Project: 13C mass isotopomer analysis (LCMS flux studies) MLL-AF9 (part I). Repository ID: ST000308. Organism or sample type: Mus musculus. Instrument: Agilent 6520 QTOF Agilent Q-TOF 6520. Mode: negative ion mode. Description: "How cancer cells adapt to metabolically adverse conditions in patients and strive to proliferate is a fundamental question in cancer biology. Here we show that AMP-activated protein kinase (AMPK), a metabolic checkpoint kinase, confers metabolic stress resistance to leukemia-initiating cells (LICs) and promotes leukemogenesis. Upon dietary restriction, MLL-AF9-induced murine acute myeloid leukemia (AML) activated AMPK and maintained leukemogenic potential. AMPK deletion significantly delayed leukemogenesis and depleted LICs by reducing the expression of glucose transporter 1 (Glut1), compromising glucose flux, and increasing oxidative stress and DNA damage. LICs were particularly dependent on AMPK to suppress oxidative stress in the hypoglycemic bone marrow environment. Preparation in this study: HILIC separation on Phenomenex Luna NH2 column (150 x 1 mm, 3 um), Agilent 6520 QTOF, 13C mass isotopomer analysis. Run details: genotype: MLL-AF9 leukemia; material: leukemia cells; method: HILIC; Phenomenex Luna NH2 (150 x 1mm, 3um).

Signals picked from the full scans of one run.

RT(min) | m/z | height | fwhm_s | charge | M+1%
7.75 | 983.569 | 6.9e3 | 19 | 1 | 63
7.77 | 805.985 | 8.8e3 | 6 | 1 | 19
7.82 | 826.593 | 6.8e3 | 66 | - | -
7.83 | 596.524 | 1.2e4 | 56 | 1 | 40
7.88 | 626.535 | 1.2e4 | 24 | 1 | 43
7.97 | 187.041 | 7.5e4 | 24 | - | -
7.97 | 223.017 | 1.2e4 | 19 | 1 | 14
7.98 | 189.047 | 3.6e4 | 24 | 1 | 10
7.98 | 221.011 | 2.0e4 | 21 | - | -
7.98 | 186.044 | 1.7e4 | 24 | - | -
7.98 | 188.048 | 1.5e4 | 24 | - | -
8.08 | 805.985 | 1.0e4 | 6 | 1 | 20
8.12 | 118.050 | 1.6e4 | 35 | - | -
8.30 | 732.481 | 8.5e3 | 115 | - | -
8.50 | 805.985 | 7.2e3 | 4 | - | -
8.57 | 524.298 | 5.0e4 | 18 | 1 | 30
8.62 | 205.017 | 6.4e3 | 43 | - | -
8.67 | 145.061 | 7.7e5 | 36 | 1 | 6
8.68 | 127.050 | 7.1e4 | 35 | - | -
8.70 | 109.040 | 6.8e3 | 35 | 1 | 10
8.72 | 779.555 | 1.1e4 | 122 | - | -
8.75 | 203.019 | 1.6e4 | 44 | - | -
8.75 | 746.511 | 8.1e3 | 179 | - | -
8.77 | 780.549 | 1.1e4 | 143 | - | -
8.82 | 888.600 | 8.1e3 | 88 | - | -
8.85 | 218.102 | 2.3e4 | 54 | - | -
9.00 | 128.035 | 1.5e5 | 57 | 1 | 7
9.00 | 778.552 | 2.4e4 | 123 | - | -
9.16 | 758.497 | 1.2e4 | 133 | - | -
9.16 | 805.985 | 9.3e3 | 6 | - | -
9.26 | 838.399 | 1.1e4 | 77 | - | -
9.26 | 759.500 | 6.2e3 | 126 | 1 | 32
9.33 | 114.020 | 1.9e4 | 26 | - | -
9.35 | 113.035 | 2.7e4 | 27 | - | -
9.38 | 131.045 | 1.4e5 | 27 | 1 | 5
9.46 | 805.987 | 6.2e3 | 4 | - | -
9.56 | 805.986 | 9.9e3 | 4 | - | -
9.65 | 146.046 | 6.5e3 | 38 | - | -
9.68 | 192.033 | 1.8e4 | 56 | - | -
9.76 | 217.082 | 1.7e4 | 64 | - | -
9.76 | 805.986 | 1.4e4 | 6 | 1 | 18
9.78 | 154.061 | 2.2e4 | 41 | - | -
9.78 | 519.108 | 1.9e4 | 185 | 1 | 38
9.78 | 203.066 | 8.2e3 | 65 | - | -
9.80 | 738.508 | 1.3e4 | 194 | - | -
9.88 | 443.129 | 1.8e4 | 266 | - | -
9.88 | 187.071 | 1.4e4 | 72 | - | -
9.88 | 764.527 | 7.8e3 | 181 | - | -
9.98 | 805.983 | 9.5e3 | 4 | - | -
10.11 | 214.047 | 6.2e4 | 24 | 1 | 9
10.11 | 576.495 | 2.7e4 | 108 | 1 | 38
10.11 | 521.107 | 9.7e3 | 174 | - | -
10.11 | 805.984 | 6.7e3 | 5 | - | -
10.26 | 714.506 | 1.1e4 | 138 | 1 | 46
10.46 | 722.512 | 8.1e3 | 222 | - | -
10.48 | 255.159 | 9.9e3 | 31 | 1 | 21
10.53 | 249.031 | 8.4e3 | 69 | - | -
10.53 | 367.242 | 6.3e3 | 129 | - | -
10.60 | 325.032 | 1.2e4 | 132 | 1 | 25
10.61 | 247.040 | 1.5e4 | 107 | 1 | 18
10.61 | 794.547 | 1.1e4 | 245 | - | -
10.75 | 135.029 | 1.6e4 | 66 | 1 | 7
10.80 | 805.988 | 1.4e4 | 4 | 1 | 16
10.95 | 245.042 | 1.5e4 | 23 | 1 | 8
11.20 | 116.971 | 7.7e3 | 43 | - | -
11.20 | 266.802 | 7.2e3 | 47 | - | -
11.21 | 270.796 | 7.0e3 | 49 | - | -
11.23 | 141.016 | 5.9e4 | 48 | - | -
11.23 | 268.800 | 1.0e4 | 47 | - | -
11.25 | 92.927 | 7.1e3 | 60 | - | -
11.28 | 258.920 | 1.2e4 | 133 | - | -
11.30 | 59.014 | 1.5e4 | 51 | - | -
11.40 | 151.025 | 7.2e4 | 26 | 1 | 8
11.40 | 805.986 | 6.9e3 | 8 | - | -
11.41 | 818.590 | 8.8e3 | 170 | - | -
11.55 | 245.042 | 4.6e4 | 9 | 1 | 7
11.60 | 195.050 | 5.0e4 | 9 | 1 | 7
11.81 | 308.098 | 4.3e4 | 8 | 1 | 15
11.88 | 195.049 | 1.7e4 | 9 | 1 | 10
11.91 | 290.086 | 2.7e4 | 9 | 1 | 15
11.93 | 326.062 | 1.1e4 | 6 | - | -
12.08 | 805.986 | 6.7e3 | 4 | 1 | 18
12.18 | 111.019 | 1.4e4 | 9 | 1 | 9
12.18 | 283.067 | 8.0e3 | 8 | 1 | 21
12.20 | 287.051 | 3.3e4 | 8 | 1 | 17
12.23 | 267.071 | 1.2e4 | 8 | 1 | 15
12.28 | 193.035 | 1.3e4 | 8 | 1 | 8
12.41 | 167.020 | 7.7e4 | 7 | 1 | 7
12.56 | 333.060 | 9.5e3 | 9 | - | -
12.58 | 208.933 | 6.3e3 | 64 | - | -
12.61 | 173.103 | 3.5e4 | 50 | 1 | 8
12.65 | 131.082 | 8.2e3 | 52 | - | -
12.66 | 232.923 | 7.0e3 | 30 | 1 | 16
12.75 | 115.003 | 2.2e4 | 8 | - | -
12.75 | 189.987 | 1.8e4 | 9 | 1 | 7
12.75 | 331.011 | 8.7e3 | 5 | 1 | 14
12.75 | 211.969 | 8.6e3 | 8 | - | -
12.75 | 114.019 | 8.4e3 | 9 | - | -
12.76 | 132.029 | 3.6e5 | 8 | 1 | 6
12.76 | 287.048 | 6.3e4 | 7 | 1 | 12
